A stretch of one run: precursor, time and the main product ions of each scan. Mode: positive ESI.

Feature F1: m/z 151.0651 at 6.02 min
77.0398/25
78.0431/3
95.0498/32
96.0533/4
105.0354/100
106.0388/14
149.0598/17

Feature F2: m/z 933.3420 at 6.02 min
451.0367/2
469.0471/8
470.0504/2
619.2253/100
620.2285/34
621.2266/11
622.2281/2
623.2194/2
637.2354/10
638.2390/3
639.2371/1

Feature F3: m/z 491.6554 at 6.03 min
105.0340/39
106.0375/3
149.0599/62
150.0632/6
179.0020/4
197.0125/7
215.0227/11
267.0544/6
273.0775/3
285.0644/9
334.0966/100
335.0993/11
336.0932/3
345.0653/3
371.0806/13
389.0906/9
475.1068/29
476.1101/8

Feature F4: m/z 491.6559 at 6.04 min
105.0340/46
106.0376/3
149.0600/70
150.0636/7
179.0016/4
197.0120/8
215.0227/12
267.0536/7
273.0777/3
285.0644/10
334.0965/100
335.0993/11
345.0646/4
371.0804/13
372.0829/3
389.0901/10
475.1065/31
476.1096/9

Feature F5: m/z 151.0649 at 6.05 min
77.0398/28
78.0431/2
95.0497/42
96.0536/4
105.0359/100
106.0379/14
107.0388/1
149.0598/15

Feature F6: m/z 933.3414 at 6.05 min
451.0356/2
469.0480/9
470.0498/2
619.2254/100
620.2291/33
621.2274/12
622.2278/2
623.2192/2
637.2358/11
638.2396/4
639.2350/1
660.2560/1

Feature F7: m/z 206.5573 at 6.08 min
77.0400/12
81.0732/5
95.0494/14
105.0342/100
106.0407/6
142.9810/4
150.9838/37
151.9899/6
160.9918/9
168.9948/11
179.0012/33
197.0112/35
198.0202/5

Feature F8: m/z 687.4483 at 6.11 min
326.1910/4
335.1654/6
336.1721/3
337.1033/3
344.2033/3
351.1633/3
353.1766/16
354.1805/4
369.1733/6
371.1881/71
372.1921/15
373.1968/4
387.1983/7
388.2014/4
389.1978/100
390.2010/24
391.1987/15
687.4440/5

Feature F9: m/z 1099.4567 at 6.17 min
167.1133/1
277.1608/1
417.2372/1
427.2053/1
477.2664/1
537.2899/1
538.2946/1
598.3066/1
799.3495/1
800.3510/1
919.4028/1
979.4113/3
980.4251/2
1039.3394/1
1039.4320/13
1040.4399/9
1041.4519/3
1099.4585/100

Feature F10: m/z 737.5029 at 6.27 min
149.0641/2
337.1038/7
382.2125/2
421.2408/2
423.2232/2
425.2148/2
555.2394/2
674.2971/2
675.2984/2
734.3201/7
735.3257/2
735.4143/4
737.5029/100

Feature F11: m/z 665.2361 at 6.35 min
333.2044/2
335.1469/1
335.2219/4
337.1043/51
337.2365/1
338.1074/10
351.1198/100
352.1249/24
353.1281/3
369.1940/3
371.2127/1
663.3359/1
663.4354/2

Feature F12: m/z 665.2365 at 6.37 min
335.1263/2
335.2173/1
336.1289/1
337.1046/67
337.2312/2
338.1077/14
339.1116/2
351.1206/100
352.1228/21
353.1264/4
353.2008/1
371.2086/3
663.3331/1

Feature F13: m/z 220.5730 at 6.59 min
77.0406/18
95.0507/15
105.0344/100
106.0377/8
132.9743/6
148.9890/8
150.9840/81
151.9877/12
160.9922/12
168.9947/40
179.0004/29
187.0069/7
191.0157/7
197.0120/53
209.0251/9
212.9844/7
215.0222/74
216.0271/5

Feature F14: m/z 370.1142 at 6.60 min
77.0391/2
95.0499/4
105.0339/100
106.0384/8
130.9794/3
148.9882/2
150.9841/6
163.0753/45
164.0789/6
168.9935/2
191.0134/3
209.0261/10
212.9845/5
235.0039/2
253.0144/15
254.0214/2
262.9951/3
357.0421/4

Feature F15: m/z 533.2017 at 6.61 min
105.0338/100
106.0372/9
163.0756/75
164.0793/9
179.0001/5
197.0123/9
215.0224/15
341.0697/4
359.0804/5
362.1274/60
363.1292/7
399.1099/10
503.1377/88
504.1407/25
505.1430/5
521.1475/8
522.1519/4
531.3636/4

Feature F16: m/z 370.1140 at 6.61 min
77.0398/4
95.0497/5
97.1018/2
105.0339/100
106.0376/9
150.9843/6
163.0753/36
164.0767/3
168.9969/6
191.0155/5
209.0256/11
210.9915/2
212.9839/4
229.0014/2
230.9950/3
253.0141/15
262.9934/2
357.0468/3

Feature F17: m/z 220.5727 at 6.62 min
77.0392/5
95.0504/16
105.0343/100
106.0391/9
132.9705/6
150.9843/73
151.9853/12
160.9860/8
161.0965/4
166.9992/7
168.9941/54
169.9984/6
179.0017/26
197.0121/32
200.9823/5
209.0255/8
212.9832/8
215.0230/65

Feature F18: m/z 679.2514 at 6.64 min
89.0603/2
163.0777/1
335.2183/12
336.2248/2
337.0292/2
337.1047/100
337.2062/2
338.1088/20
339.1081/3
355.2076/1
365.1361/60
366.1384/12
367.1497/1
369.2038/1
676.3411/1
676.4009/16
676.9061/7
677.4042/7

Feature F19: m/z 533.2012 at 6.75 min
105.0341/87
106.0374/7
163.0757/100
164.0789/12
179.0021/4
197.0122/8
215.0228/12
301.1094/28
362.1280/79
363.1310/10
381.1014/13
399.1116/48
400.1156/11
503.1385/78
504.1409/25
505.1450/5
521.1483/30
522.1505/9

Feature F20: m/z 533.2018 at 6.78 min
105.0340/88
106.0375/8
149.0601/6
163.0754/100
164.0790/10
197.0121/9
215.0225/15
301.1093/27
362.1281/61
363.1311/8
381.1013/14
399.1116/49
400.1138/12
503.1382/74
504.1407/20
505.1433/5
521.1481/23
522.1519/7

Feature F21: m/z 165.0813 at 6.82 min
77.0399/24
78.0437/2
95.0498/34
96.0531/3
105.0357/100
106.0385/15
163.0750/2

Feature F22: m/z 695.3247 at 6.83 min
105.0341/25
163.0756/100
164.0798/9
253.0140/13
293.0458/8
311.0579/34
335.1677/32
336.1706/7
353.1768/65
354.1790/15
397.0732/11
415.0844/28
416.0879/7
469.0938/19
677.3152/64
678.3157/25
679.3193/9
695.3257/22

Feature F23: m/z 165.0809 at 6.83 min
77.0397/24
78.0428/2
95.0496/37
96.0532/3
105.0360/100
106.0386/14
107.0411/1
163.0771/1

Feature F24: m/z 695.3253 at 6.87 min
89.0608/21
105.0346/15
133.0855/44
144.0770/27
163.0750/49
177.1117/33
247.2066/19
291.2303/15
311.0609/19
335.1664/21
353.1789/55
354.1783/14
365.1357/49
366.1411/14
407.2061/21
451.2278/17
677.3135/32
693.4770/100

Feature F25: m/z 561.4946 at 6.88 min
81.0719/6
89.0622/4
95.0879/9
109.1030/7
121.0665/5
123.1186/5
133.0882/7
293.2505/9
307.2668/10
321.2829/8
391.3627/5
405.3784/9
419.3936/9
449.3676/7
463.3836/9
543.4824/12
544.4849/4
561.4949/100

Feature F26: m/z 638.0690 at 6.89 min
89.0614/19
121.0658/12
133.0879/34
144.0792/15
165.0928/7
166.0925/10
177.1142/20
247.2092/19
291.2344/11
319.1986/14
337.2083/100
338.2130/21
355.2189/38
356.2260/7
365.1376/7
407.2098/13
451.2334/13
495.2640/9

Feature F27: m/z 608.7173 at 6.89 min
89.0621/67
121.0660/35
124.0834/17
133.0878/100
144.0786/47
147.0831/19
165.0930/22
166.0938/35
177.1147/67
188.1054/19
247.2083/61
291.2354/34
363.1831/17
407.2088/30
451.2357/48
495.2600/29
605.4303/61
606.4376/32

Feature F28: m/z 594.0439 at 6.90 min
87.0462/15
89.0616/61
102.0693/16
121.0663/46
124.0825/18
133.0876/100
144.0788/34
165.0933/21
166.0938/22
177.1141/60
188.1031/13
247.2082/52
291.2344/21
363.1834/16
407.2072/36
451.2369/38
495.2605/27
539.2880/14

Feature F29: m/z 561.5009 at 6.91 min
89.0624/19
95.0885/8
102.0715/7
109.1038/7
121.0675/20
133.0895/28
177.1159/13
247.2118/15
291.2385/8
293.2549/9
307.2706/10
321.2859/8
407.2137/9
433.4135/8
449.3735/9
451.2417/8
543.4898/10
561.5011/100

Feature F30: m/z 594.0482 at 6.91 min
85.1045/21
89.0627/74
121.0680/46
124.0842/20
133.0898/100
144.0807/38
147.0835/25
166.0941/38
177.1163/68
188.1086/25
221.1435/22
247.2112/78
291.2393/33
363.1865/20
407.2129/46
451.2397/46
495.2699/32
539.2946/18

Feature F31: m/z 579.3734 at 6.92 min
85.1039/14
89.0626/78
102.0708/19
121.0673/44
133.0896/100
144.0806/37
147.0838/18
165.0951/19
166.0948/28
177.1174/63
188.1096/17
221.1452/16
247.2117/58
291.2395/30
363.1848/17
407.2137/39
451.2401/45
495.2687/36

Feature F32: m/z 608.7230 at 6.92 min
89.0623/28
121.0677/17
133.0892/38
144.0815/18
165.0938/6
166.0943/15
177.1175/24
188.1078/6
221.1428/7
247.2122/17
291.2384/13
363.1897/7
407.2156/15
451.2411/13
495.2694/14
539.2983/6
605.4379/100
606.4432/56

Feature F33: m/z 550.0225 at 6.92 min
89.0621/92
102.0714/18
121.0678/73
124.0844/16
133.0895/100
144.0805/27
147.0414/28
147.0847/28
165.0945/29
166.0957/28
177.1167/62
221.1427/20
247.2116/64
277.1004/17
291.2384/38
407.2143/46
451.2398/55
495.2695/40

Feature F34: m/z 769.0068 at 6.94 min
85.1047/13
87.0473/12
89.0629/55
121.0684/20
133.0899/100
144.0814/26
147.0853/16
165.0957/16
166.0951/29
177.1171/54
188.1087/13
221.1448/19
247.2128/64
248.2173/13
291.2395/53
407.2152/17
451.2416/19
495.2689/14

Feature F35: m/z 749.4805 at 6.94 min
89.0631/8
121.0690/3
133.0901/16
144.0815/5
147.0856/2
165.0958/3
166.0954/5
177.1175/8
221.1446/3
247.2127/9
291.2405/8
407.2149/3
451.2428/4
495.2723/3
746.4622/6
746.9678/5
747.4836/3
749.4719/100

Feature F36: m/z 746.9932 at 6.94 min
87.0478/12
89.0630/48
121.0685/19
133.0900/100
144.0814/30
147.0846/11
165.0957/17
166.0955/26
177.1172/53
188.1084/15
221.1449/17
247.2129/60
248.2155/11
291.2400/52
292.2436/11
407.2155/17
451.2435/22
495.2707/15

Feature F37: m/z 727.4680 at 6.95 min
89.0631/8
121.0687/3
124.0846/2
133.0900/15
144.0815/4
165.0959/2
166.0951/4
177.1171/7
188.1094/2
247.2122/8
291.2400/7
407.2153/3
451.2433/4
495.2698/2
724.4491/7
724.9539/6
725.4561/4
727.4579/100

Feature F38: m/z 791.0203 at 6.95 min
89.0629/43
121.0678/13
131.0742/11
133.0894/100
144.0814/28
147.0850/13
149.0997/11
165.0948/18
166.0951/33
177.1170/52
188.1090/18
221.1458/19
247.2126/60
291.2405/48
292.2430/11
407.2148/16
451.2432/21
495.2694/16

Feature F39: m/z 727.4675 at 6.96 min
89.0635/7
121.0690/3
133.0909/12
144.0825/4
147.0864/2
165.0971/2
166.0962/4
177.1182/6
188.1098/2
247.2139/8
291.2426/6
407.2172/3
451.2463/4
495.2730/2
724.4521/6
724.9575/6
725.4614/3
727.4625/100

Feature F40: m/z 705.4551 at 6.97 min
89.0637/6
121.0690/4
124.0853/2
133.0912/12
144.0831/4
165.0972/2
166.0968/3
177.1186/6
188.1098/2
247.2139/7
291.2425/5
407.2172/3
451.2460/3
495.2729/2
702.4393/8
702.9424/6
703.4440/3
705.4486/100

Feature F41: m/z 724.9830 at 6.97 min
89.0633/62
121.0690/25
124.0852/11
133.0909/100
144.0820/38
147.0863/15
165.0965/17
166.0968/25
177.1181/58
188.1103/16
210.1242/11
221.1453/18
247.2140/69
248.2183/13
291.2420/52
407.2177/22
451.2460/26
495.2719/19

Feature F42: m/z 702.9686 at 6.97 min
89.0638/52
121.0699/25
124.0852/12
133.0907/100
144.0825/30
147.0861/17
165.0967/16
166.0960/26
177.1184/52
188.1101/15
221.1457/16
247.2140/68
248.2176/14
291.2420/49
292.2461/11
407.2193/22
451.2454/23
495.2724/21

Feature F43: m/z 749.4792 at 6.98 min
89.0637/9
121.0691/4
133.0908/14
144.0821/6
165.0965/3
166.0962/6
177.1192/7
188.1090/4
242.2939/2
247.2138/8
291.2422/8
407.2175/4
451.2473/5
495.2736/3
746.4634/6
746.9743/6
747.4789/4
749.4767/100

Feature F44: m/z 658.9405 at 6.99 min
85.1054/14
87.0487/12
89.0636/64
121.0691/39
133.0907/100
144.0822/36
147.0858/20
165.0967/22
166.0965/29
177.1182/58
188.1096/16
221.1463/16
247.2141/71
248.2171/13
291.2427/48
407.2181/27
451.2458/30
495.2726/19

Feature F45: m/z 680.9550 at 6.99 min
89.0637/57
121.0692/28
124.0858/13
133.0908/100
144.0826/33
147.0867/17
165.0968/16
166.0966/27
177.1182/48
188.1100/16
210.1235/12
221.1462/15
247.2139/63
291.2420/44
365.1490/13
407.2188/28
451.2447/26
495.2717/17

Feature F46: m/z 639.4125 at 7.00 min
89.0637/5
121.0695/3
133.0908/9
144.0825/3
147.0854/2
165.0970/2
166.0960/2
177.1184/5
188.1110/2
247.2140/6
291.2419/4
407.2181/2
451.2454/3
495.2725/2
636.3970/13
636.8989/9
637.3998/4
639.4065/100

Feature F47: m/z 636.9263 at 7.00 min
85.1052/11
87.0479/11
89.0635/55
121.0693/39
133.0907/100
144.0823/38
147.0860/21
165.0967/24
166.0968/26
177.1186/52
188.1098/15
221.1461/13
247.2143/69
248.2178/12
291.2415/48
407.2169/27
451.2449/25
495.2733/22

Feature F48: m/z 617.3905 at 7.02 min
89.0628/5
121.0688/4
133.0898/8
144.0815/3
177.1174/4
247.2126/5
291.2404/3
319.2332/2
393.9829/2
451.2420/3
456.0015/2
478.0028/4
540.0214/12
558.0316/4
614.3806/13
614.8820/8
615.3839/4
617.3893/100

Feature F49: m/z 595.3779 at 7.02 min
89.0630/5
121.0686/4
133.0901/7
144.0811/3
147.0847/2
165.0956/2
166.0949/2
177.1174/4
221.1444/1
247.2133/6
291.2406/3
407.2156/2
451.2429/3
495.2706/2
592.3656/14
592.8695/9
593.3672/4
595.3753/100

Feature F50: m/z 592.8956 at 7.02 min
89.0629/59
121.0690/48
124.0843/13
133.0905/100
144.0815/41
147.0851/27
149.1015/12
165.0965/19
166.0953/28
177.1175/53
247.2127/74
248.2153/13
291.2393/48
292.2456/13
363.1867/13
407.2147/25
451.2444/32
495.2733/19

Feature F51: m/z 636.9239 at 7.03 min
89.0632/59
121.0689/39
133.0901/100
144.0817/26
147.0853/23
149.1004/20
165.0958/22
166.0951/28
177.1167/68
247.2128/61
291.2407/52
337.1135/43
338.1195/16
371.2220/18
407.2151/25
451.2440/22
495.2701/18
633.4355/20

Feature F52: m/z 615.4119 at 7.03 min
85.1037/2
89.0635/8
121.0685/7
133.0897/13
144.0812/4
147.0853/3
149.1000/3
165.0958/3
166.0956/3
177.1174/7
247.2122/7
291.2404/4
319.2340/100
320.2367/20
371.2542/2
407.2159/3
451.2434/3
495.2717/2

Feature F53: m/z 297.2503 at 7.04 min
67.0577/11
69.0739/5
79.0571/6
81.0734/28
91.0573/6
93.0737/13
95.0887/36
107.0884/10
109.1042/23
121.1044/9
123.1207/6
127.1140/7
135.1201/12
137.1362/7
155.1479/22
169.1269/100
170.1306/10
279.2383/6

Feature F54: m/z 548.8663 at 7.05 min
89.0627/68
105.0373/20
121.0685/43
133.0892/100
144.0832/22
147.0843/20
149.0637/40
163.0794/30
165.0963/18
177.1176/28
221.1457/16
247.2111/54
291.2389/27
407.2162/28
451.2422/30
495.2736/13
545.3809/21
546.3871/21

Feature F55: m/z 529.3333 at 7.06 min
85.1051/2
89.0629/8
121.0692/6
124.0843/2
133.0892/7
147.0849/2
149.0996/2
177.1181/4
247.2113/5
291.2418/3
363.1845/2
407.2135/4
451.2387/3
495.2728/2
526.3230/14
526.8236/12
527.3262/7
529.3325/100

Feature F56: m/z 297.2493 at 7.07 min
67.0571/5
81.0733/11
93.0725/7
95.0887/23
109.1035/14
113.0634/4
121.1039/7
123.1206/4
135.1199/4
141.1311/4
151.1525/4
169.1272/8
169.1631/33
170.1679/5
183.1425/100
184.1457/11
251.2444/13
252.2470/5

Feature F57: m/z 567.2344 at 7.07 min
89.0621/4
121.0673/2
133.0896/6
177.1159/3
233.0841/3
241.2235/1
247.2126/2
291.2395/2
347.1193/25
348.1208/6
407.2126/2
445.1927/13
446.1967/3
451.2412/2
563.8745/4
564.3735/2
565.3447/2
567.2345/100

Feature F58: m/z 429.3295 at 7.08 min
105.0327/1
133.1042/1
147.0861/1
163.0782/1
261.1523/1
335.1959/1
349.1583/1
351.1678/4
353.2064/4
354.2111/1
367.1898/1
368.1777/1
369.1408/2
369.1816/21
370.1871/4
371.2184/4
387.1903/1
429.3284/100

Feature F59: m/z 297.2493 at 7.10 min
67.0579/4
69.0730/5
79.0573/7
81.0727/17
83.0885/8
93.0727/13
95.0883/33
97.0675/4
107.0887/12
109.1042/22
121.1040/10
135.1201/13
141.1312/4
153.1314/24
169.1629/28
183.1422/100
184.1450/12
251.2416/15

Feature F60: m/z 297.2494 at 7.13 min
69.0733/11
79.0565/11
81.0728/17
83.0521/17
83.0883/30
93.0727/35
95.0885/32
97.0671/15
107.0876/30
109.1033/15
111.0819/9
121.1044/25
131.0887/10
135.1210/42
145.1039/10
153.1311/100
183.1421/10
251.2421/11

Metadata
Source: Homo sapiens
Acquired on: maXis
Preparation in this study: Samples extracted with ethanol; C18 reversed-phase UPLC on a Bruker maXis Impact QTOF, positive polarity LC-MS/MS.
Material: oral cavity swab
Clinical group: healthy late preterm infant
Method: C18 RP-UPLC maXis Impact positive mode
